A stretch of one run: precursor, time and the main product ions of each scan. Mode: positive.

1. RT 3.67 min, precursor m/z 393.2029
strong (>30%): 149.0227 173.0899 202.1183 284.2144 292.9716
medium (5-30%): 109.0747 120.0849 121.0261 123.0777 151.0087 156.9757 271.0786 279.1502 283.0211 329.8784 351.8617 363.2653 379.0977

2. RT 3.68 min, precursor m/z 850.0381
strong (>30%): 808.0015
medium (5-30%): 142.0992 149.0267 195.0948 527.7949 544.3012 604.7695 607.2390 614.7368 651.8076 763.7285 799.2531 806.6132 807.7328 807.7724 809.0079 810.0198 850.0405

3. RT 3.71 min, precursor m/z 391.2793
strong (>30%): 149.0231
medium (5-30%): 140.1438 150.0270 170.9960 171.1236 197.1519 207.0633 247.9094 261.0663 280.1187 286.1302 291.1721 304.1968 316.8650 329.3868 351.3727 362.0105 363.2158

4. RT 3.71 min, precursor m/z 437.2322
strong (>30%): 437.2327
medium (5-30%): 129.0982 135.1190 149.1312 174.9803 195.0309 196.1220 196.9228 269.1126 282.1511 283.8923 295.8881 299.2047 305.0931 335.8846 390.8600 398.8611 433.9119

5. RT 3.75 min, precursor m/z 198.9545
strong (>30%): 117.9346 120.9539 134.9402 136.9721 138.9655 140.9632 141.9688 156.9678 157.9605 158.0974 158.9595 158.9770 174.9745
medium (5-30%): 93.0213 115.0560 122.9484 138.9471 150.9475

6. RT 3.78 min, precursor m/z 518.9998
strong (>30%): 167.1014 263.0898 404.4696 433.4849 442.4803 451.4942 498.4890 507.4987
medium (5-30%): 217.1151 275.1210 358.6668 424.7810 436.9105 450.2026 454.0030 480.4955 499.8653 516.4976

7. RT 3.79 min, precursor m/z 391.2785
strong (>30%): 117.0565 134.9433 149.0230 150.0245 174.8513 205.1203 223.9367 227.0990 246.9764 280.1719 306.9036 356.8184 363.9786 373.0300
medium (5-30%): 179.0984 313.2121 322.8416 374.8582

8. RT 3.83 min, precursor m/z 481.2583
strong (>30%): 481.2607
medium (5-30%): 89.9978 186.0909 188.1001 205.0776 213.0955 258.1416 297.1186 301.8997 309.8642 367.2098 381.9631 388.8833 408.8487 426.2058 434.1525 460.2502 466.2004

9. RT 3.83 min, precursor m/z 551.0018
strong (>30%): 115.9598 117.9562 129.1005 158.1149 212.1087 219.1085 288.0086 288.9247 366.1007 384.0510 396.8602 413.9151 424.4735 433.7089 448.8270 479.4654 482.2544 502.2936

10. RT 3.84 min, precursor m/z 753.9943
strong (>30%): 191.0048 261.0825 424.9001 452.8588 479.8490 525.1097 711.9750 712.9468 713.9548
medium (5-30%): 484.5431 494.8318 545.9976 634.8857 649.7006 657.7003 658.8228 663.1170 697.3447

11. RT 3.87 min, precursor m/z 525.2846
strong (>30%): 525.2864
medium (5-30%): 76.9442 137.9331 147.0796 172.0806 202.9426 301.1325 349.9974 352.2016 358.1997 386.9742 395.4816 404.8822 424.8551 427.8635 464.2429 497.2568 510.8095

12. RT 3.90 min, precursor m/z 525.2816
strong (>30%): 99.0912 105.0813 125.0708 149.0632 201.1263 284.1305 297.9186 306.8828 319.2292 360.9246 368.9741 392.4673 425.8896 450.1395 465.2426 468.4896 489.1501 523.2734

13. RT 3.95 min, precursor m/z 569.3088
strong (>30%): 569.3148
medium (5-30%): 115.9651 152.0547 185.1092 193.0954 197.1323 255.1474 306.1125 372.2000 381.1735 390.0653 395.4852 433.9366 438.8595 439.7397 484.8105 518.1044 534.0685

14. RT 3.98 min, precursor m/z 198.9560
strong (>30%): 116.9428 117.9497 120.9554 122.9490 128.0555 134.9400 137.9213 138.9602 140.9413 140.9600 156.9619 158.9734 162.9338 166.9753 170.9621 174.9814 192.9766 196.0634

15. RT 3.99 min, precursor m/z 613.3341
strong (>30%): 613.3397
medium (5-30%): 189.9773 235.1079 237.0927 253.1293 291.9026 336.9286 337.0894 347.1469 369.8919 413.2550 449.8857 455.7687 473.9591 490.7356 526.7938 556.8545 595.3544

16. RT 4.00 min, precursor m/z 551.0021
strong (>30%): 115.9654 159.0648 303.1215 315.1559 407.9031 434.7703 461.2966 482.9930 496.8081 509.9861 510.9935 520.5401 527.9820 536.9888 537.4896 537.9948 548.8938 549.1876

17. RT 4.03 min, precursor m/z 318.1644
strong (>30%): 102.0692 120.0793 153.0750 160.9682 205.1295 210.0266 210.9622 235.1201 239.0582 242.9049 257.1319 259.1169 262.9121 268.9949 269.9195 276.7942 298.1794 316.1928

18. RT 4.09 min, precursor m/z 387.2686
strong (>30%): 178.1232 205.1301
medium (5-30%): 109.0643 149.0242 178.0505 185.1527 206.1388 209.0760 223.1512 280.2121 292.1409 296.8614 298.8709 311.0707 311.8997 316.2312 334.3799 353.1360

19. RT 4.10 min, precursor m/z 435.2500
strong (>30%): 435.2509
medium (5-30%): 164.9165 165.1620 192.0736 198.9840 205.1232 251.1069 253.1391 255.0618 255.1762 267.2092 288.0728 293.9570 297.1564 318.8772 327.1115 343.2827 399.7521

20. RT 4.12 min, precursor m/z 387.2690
strong (>30%): 178.1199 205.1305
medium (5-30%): 206.1327
weak (<5%): 149.0210 186.1181 189.1361 208.0326

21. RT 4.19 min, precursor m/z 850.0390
strong (>30%): 807.9952 809.0032
medium (5-30%): 130.9751 359.4398 505.9040 523.2410 563.2888 630.7695 696.0464 696.6610 705.6998 738.6840 750.7311 772.0343 808.1114 810.0057 817.1157 847.3919

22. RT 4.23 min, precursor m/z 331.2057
strong (>30%): 331.2089
medium (5-30%): 103.0671 136.0623 141.1494 149.9344 228.1411 232.1085 234.9433 236.9672 240.1429 254.0772 266.9717 292.8932 295.1901 295.8642 296.2204 300.2178 329.1903

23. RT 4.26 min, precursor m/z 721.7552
strong (>30%): 187.1105 261.1371 327.2375 365.1606 375.0549 430.7749 444.0412 462.8243 495.1512 569.2476 581.7334 592.7061 613.2819 642.0674 656.3235 673.6812 679.7806 703.2332

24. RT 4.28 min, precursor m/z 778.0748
strong (>30%): 162.0763 619.9344 638.9545 681.8736 693.9847 695.0129 736.0338
medium (5-30%): 584.7474 620.9409 644.3240 659.7539 677.9500 694.1212 695.5378 703.7084 737.0329 740.8771 775.9942

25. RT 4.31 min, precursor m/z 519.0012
strong (>30%): 93.0693 173.1187 395.4796 412.2566 442.4908 447.8325 451.1282 451.4978 451.9996 452.0344 453.6555 459.9514 474.8482 480.4891 498.4967 499.4968 507.4969 516.5024

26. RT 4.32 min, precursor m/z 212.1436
strong (>30%): 97.9572 101.9567 110.0894 122.9695 137.0625 138.9612 140.9603 153.0850 160.9785 172.9720 176.9792 180.9224 185.0363 190.0268 193.9457
medium (5-30%): 195.0532

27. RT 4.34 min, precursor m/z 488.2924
strong (>30%): 133.0816 150.9646 235.0898 263.0511 285.1110 295.1970 301.1428 316.8651 320.8670 327.3707 332.8675 340.9081 368.8861 369.8692 384.0782 430.8576 447.8577 470.2923

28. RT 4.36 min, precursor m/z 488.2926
strong (>30%): 115.0752 120.0842 143.0022 172.0805 181.1687 219.0816 270.1094 285.1849 332.1416 361.0342 394.8405 396.9395 397.6933 411.2185 413.2683 428.8609 442.8299 472.2832

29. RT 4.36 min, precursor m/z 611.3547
strong (>30%): 97.0590 139.1113 196.1276 238.0838 288.0728 374.1457 398.3604 449.8311 494.2077 494.8628 500.5598 507.4052 517.8420 518.7301 522.9045 570.3735 607.0428 611.3597

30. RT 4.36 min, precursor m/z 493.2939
strong (>30%): 134.0868 177.1089 201.1037 224.8670 298.9190 300.1557 317.0351 336.9069 348.1491 351.1563 371.8738 374.0418 378.8651 406.0082 406.2168 421.3382 489.3436 493.3006

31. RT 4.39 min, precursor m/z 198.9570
strong (>30%): 101.9476 111.8759 120.9523 128.9468 138.9611 140.9566 150.9109 152.9939 156.9619 158.9695 165.0162 168.9668 171.1028 174.9670 175.9729
medium (5-30%): 140.1627 157.9615 176.9794

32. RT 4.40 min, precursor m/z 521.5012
strong (>30%): 395.4858 442.4861 451.4913 451.9872 464.5343 489.4888 498.4934 516.4954
medium (5-30%): 362.7115 388.9734 424.4742 455.1785 473.3052 500.4885 503.1726 507.4930 509.4831 510.4944

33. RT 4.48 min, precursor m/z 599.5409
strong (>30%): 599.5421
medium (5-30%): 120.0798 129.1095 137.0672 139.0808 177.1089 209.0385 287.1715 393.1852 409.8433 422.0330 443.9448 461.4124 467.9554 477.1757 481.6645 494.2033 504.2538

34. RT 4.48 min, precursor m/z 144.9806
strong (>30%): 102.0331 104.0068 104.9549 105.9523 119.9621 122.0179 123.9625 124.9751 131.9566 134.9780

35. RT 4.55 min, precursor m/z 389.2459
strong (>30%): 149.0224 389.2510
medium (5-30%): 109.0976 124.9906 177.0903 219.0462 235.9939 236.9917 263.8846 268.2089 270.1225 271.8984 284.9093 286.9354 312.8846 336.8940 364.9058 387.2678

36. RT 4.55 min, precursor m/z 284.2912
strong (>30%): 117.0716 120.0798 127.0731 131.9588 134.9409 155.0663 156.9632 174.9817 185.1282 191.9329 198.1342 198.9306 211.0925 220.9415 224.9386 235.9450 267.2872 267.9059

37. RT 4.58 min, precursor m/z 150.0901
strong (>30%): 94.0646 106.0649 116.9252 128.0555 129.0191 133.0770

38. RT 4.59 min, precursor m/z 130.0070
strong (>30%): 105.7270 116.9317 116.9812
medium (5-30%): 104.3501 116.8800

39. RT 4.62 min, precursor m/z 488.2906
strong (>30%): 410.8394 470.2894 488.2953
medium (5-30%): 107.0121 198.0725 199.0878 201.1376 215.9904 219.7597 252.9237 319.0797 362.0409 372.3653 375.2245 388.8165 446.8641 454.2745 454.8728

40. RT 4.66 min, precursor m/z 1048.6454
strong (>30%): 122.0970 126.0297 129.0492 414.2673 439.9111 733.6188 837.2026 956.8863 1035.6129 1041.6298 1042.3878 1042.6514 1043.4613 1043.6606 1043.9307 1044.2201 1044.6802 1048.6580

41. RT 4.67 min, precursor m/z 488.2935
strong (>30%): 488.2974
medium (5-30%): 190.1008 241.0999 302.8549 314.8452 320.2472 358.7912 371.8776 386.8488 393.9669 407.0395 413.7206 446.8683 467.1849 470.3048 471.2895 472.2536 485.1960

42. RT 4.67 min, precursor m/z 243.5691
strong (>30%): 113.1023 119.0830 131.9360 134.9409 135.0566 140.1477 141.1588 156.1986 173.0531 184.9171 184.9739 189.9636 197.1491 209.1565 226.1560 226.1774 227.1680 232.1297

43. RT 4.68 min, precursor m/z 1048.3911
strong (>30%): 129.0528 1048.3986
medium (5-30%): 131.0572 147.9764 462.1137 549.0013 632.8210 753.0128 787.7090 856.7463 872.3542 939.0840 969.2274 999.6266 1005.9925 1039.2479 1041.6426 1043.9629

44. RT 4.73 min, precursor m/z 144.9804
strong (>30%): 104.0106 106.9627 114.9535 116.1066 121.9657 124.9790 131.0595 131.9565 133.9751
medium (5-30%): 101.9487 103.9581 120.0210

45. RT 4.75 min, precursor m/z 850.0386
strong (>30%): 807.9998
medium (5-30%): 242.0652 321.0488 413.2633 516.8324 618.8693 640.7164 660.8124 661.8156 680.7460 721.7318 723.7437 756.9669 757.1695 808.2476 809.0081 809.0757 810.0123

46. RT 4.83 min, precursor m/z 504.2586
strong (>30%): 141.0548 328.3943 347.8966 381.3370 413.2755 427.9745 443.8641 486.7230 504.2608
medium (5-30%): 170.1304 174.9040 239.1846 284.8993 351.1713 358.4332 449.2445 449.8691 486.2401

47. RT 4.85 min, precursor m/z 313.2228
strong (>30%): 111.0458 113.0983 121.1006 155.1035 171.8169 184.1136 185.1184 185.1472 193.1592 199.1412 208.1158 215.9904 216.0899 221.9100 234.8792 239.1692 268.2141 313.2210

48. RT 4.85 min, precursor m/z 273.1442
strong (>30%): 166.0918 168.9797 173.9787 190.9498 213.1353 214.1456 226.9221 230.9334 231.1392 234.9524 236.1346 237.9303 253.1358 254.1661 267.1766
medium (5-30%): 174.9988 181.0883 256.7333

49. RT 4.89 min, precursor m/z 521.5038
strong (>30%): 194.1010 210.1250 270.2045 323.9837 373.7688 386.4750 424.9742 439.4774 451.4826 489.4963 498.4995 507.4902 507.4968
medium (5-30%): 409.0904 435.4767 442.4872 509.4970 510.0003

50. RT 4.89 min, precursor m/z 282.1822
strong (>30%): 184.1124 282.1851
medium (5-30%): 95.0925 107.0863 114.9558 146.0531 149.0632 154.9549 161.0947 161.9801 165.0904 189.1417 195.9243 210.1365 212.1407 252.0573 262.1385 265.1376

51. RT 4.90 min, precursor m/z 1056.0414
strong (>30%): 135.0528 943.9974
medium (5-30%): 129.0486 277.0990 313.1595 479.2435 510.2745 577.2491 579.4988 711.2581 750.8685 826.6116 866.6151 874.7669 899.2185 944.9983 948.7956 950.6296

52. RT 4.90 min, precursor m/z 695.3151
strong (>30%): 117.0868 211.0174 225.0731 301.1775 321.1454 346.8062 413.3122 423.8220 427.4438 446.8350 497.6787 512.3178 535.2843 572.4626 585.6866 591.8007 617.6375 629.5362

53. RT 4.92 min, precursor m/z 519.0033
strong (>30%): 210.1191 267.0596 333.9798 395.4817 395.9727 400.9150 405.9482 424.4724 442.4886 443.4837 445.2963 447.4494 454.0033 480.4831 480.9093 498.4981 498.9953 507.4990

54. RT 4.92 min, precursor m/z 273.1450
strong (>30%): 93.0693 136.9251 148.0685 173.0585 179.0452 189.0842 197.0990 203.0164 203.0873 204.1296 205.1290 210.9567 216.9921 220.9239 223.1363 234.9518 235.1203 255.1763

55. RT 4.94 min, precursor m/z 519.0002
strong (>30%): 308.1463 326.1762 386.9976 395.9846 410.0569 424.9863 427.9292 443.0058 451.4920 480.4945 481.7737 498.4963 499.4981 500.9651 507.4917 508.0108 516.2670 516.5022

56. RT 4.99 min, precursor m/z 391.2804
strong (>30%): 149.0235 174.9751 389.2502
medium (5-30%): 59.9382 111.0773 121.0612 150.0222 161.0997 213.1130 250.1742 253.8933 277.1353 288.1641 312.8777 331.1848 333.1691 350.8954 389.1974

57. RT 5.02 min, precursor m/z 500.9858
strong (>30%): 166.0841 175.0913 189.0951 219.1759 257.1226 273.0583 306.1552 334.1543 390.0775 398.8254 411.2226 412.8468 445.2248 464.8649 469.1618 498.7536 499.2393 499.2750

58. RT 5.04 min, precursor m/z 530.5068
strong (>30%): 171.1158 214.1456 231.1997 255.1189 299.0154 406.4976 415.4876 433.4958 434.8729 442.4948 445.9978 452.9646 455.3017 456.0112 490.8461 497.4963 498.4912 528.2980

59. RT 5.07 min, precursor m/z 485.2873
strong (>30%): 121.1027 175.1304 175.1673 209.1248 215.1779 227.1771 277.1021 331.2281 337.2509 355.3123 362.3174 389.7944 412.2854 413.2905 427.8994 430.2874 430.3826 433.8083

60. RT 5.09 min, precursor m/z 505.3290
strong (>30%): 505.3341
medium (5-30%): 165.0954 215.0904 236.1560 257.1385 300.1454 309.2163 313.1558 356.1420 372.9186 402.4907 405.8198 411.6747 424.2480 482.0315 486.2401 502.4561 503.2442

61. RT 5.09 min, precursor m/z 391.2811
strong (>30%): 149.0228
medium (5-30%): 131.0869 140.1462 149.0559 150.0221 153.0209 159.0925 209.1335 228.7488 229.1252 235.1508 242.1922 251.8581 287.1142 300.1420 336.4102 341.1838 389.2523

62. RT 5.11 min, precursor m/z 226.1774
strong (>30%): 64.0243 95.0847 101.9500 101.9648 114.9600 116.9748 120.9539 127.0934 133.1000 135.1168 135.9579 138.9692 156.9709 157.9848 174.9883 184.9740 205.8965 206.1108

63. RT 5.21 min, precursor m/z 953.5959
strong (>30%): 488.2971
medium (5-30%): 136.0530 307.1547 412.2812 413.2834 423.0926 448.2930 457.1126 468.3170 489.3033 490.3004 504.2492 506.7642 768.3282 803.2418 805.3473 807.1445 892.1054

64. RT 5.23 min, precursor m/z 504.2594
strong (>30%): 95.0498 253.1169 466.5056 504.2523
medium (5-30%): 250.1849 265.0662 277.0988 294.8791 337.1408 346.7805 354.9298 365.9827 399.0798 411.8363 412.2798 414.9078 476.7932 502.4716

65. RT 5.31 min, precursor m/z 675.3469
strong (>30%): 145.0470 161.1293 163.0577 191.1388 201.1264 215.1803 241.2001 259.0732 259.2061 299.1567 322.0841 333.2454 351.2502 352.2631 366.0628 491.6673 577.9808 673.3439

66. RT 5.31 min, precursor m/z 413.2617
strong (>30%): 119.0852 131.0869 168.1374 183.0688 185.0773 189.0199 189.0814 201.0795 202.0830 204.1268 219.0941 221.1458 237.0949 238.1047 249.1522 265.9387 290.8938 370.8806

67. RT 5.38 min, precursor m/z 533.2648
strong (>30%): 312.9763 357.1570 433.9376 533.2714
medium (5-30%): 175.0699 183.8091 247.0954 294.9680 310.1376 313.9771 347.1695 393.0669 405.9562 434.0945 455.1363 471.4410 502.8336 517.0634

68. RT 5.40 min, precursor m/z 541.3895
strong (>30%): 117.0910 395.4812 395.9805 424.2522 424.4741 451.9825 453.9438 489.4759 498.4926
medium (5-30%): 150.9671 356.1721 381.9398 404.4891 405.0034 430.8949 433.4644 443.0018 451.5009

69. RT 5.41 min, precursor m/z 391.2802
strong (>30%): 149.0223
medium (5-30%): 111.0731 121.0283 135.1145 141.0620 143.0023 147.1182 150.0257 184.1169 211.0202 228.9114 257.1673 273.9042 276.9001 303.9402 321.3950 363.0112 389.2688

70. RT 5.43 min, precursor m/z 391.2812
strong (>30%): 137.1278 147.0314 149.0222 149.0438 150.0295 166.9652 167.0370 168.0394 197.8766 249.1805 264.8589 270.1816 273.0979 277.1487 281.1692 345.2031 349.2160 389.2552

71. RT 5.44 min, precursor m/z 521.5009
strong (>30%): 395.4817 424.4694 424.4766 432.1935 442.4848 442.9853 451.4882 489.2780 490.0047 498.4874 507.4958
medium (5-30%): 116.0639 168.9773 275.1279 378.9159 394.1214 416.1172 432.4831

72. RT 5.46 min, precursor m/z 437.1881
strong (>30%): 123.1231 128.9875 134.0962 139.0082 142.9308 191.1068 205.1661 253.0727 275.0354 307.2458 311.9069 313.2089 352.8819 359.1913 367.8015 378.8771 408.2013 437.1917

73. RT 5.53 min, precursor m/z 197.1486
strong (>30%): 65.0332 95.0886 107.0039 117.9325 138.9520 156.9661 170.0786 174.9687 176.9760
medium (5-30%): 107.0698 120.0799 120.9513 122.9078 135.0775 139.9531 140.9462 141.0714 158.9625

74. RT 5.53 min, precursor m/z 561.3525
strong (>30%): 184.0683 207.1236 305.1629 306.1546 307.2177 320.1902 329.1631 357.1458 453.4818 528.9391 538.1893 561.3600
medium (5-30%): 103.1136 112.0465 215.0234 310.9655 337.1007 340.8238

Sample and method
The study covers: Acropora, Porites
Mass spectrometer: maXis
Extract: 70% methanol
Transect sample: B
Method: maXis qTOF positive mode
Material: coral or algae tissue disc
Setting: Malden island
Study: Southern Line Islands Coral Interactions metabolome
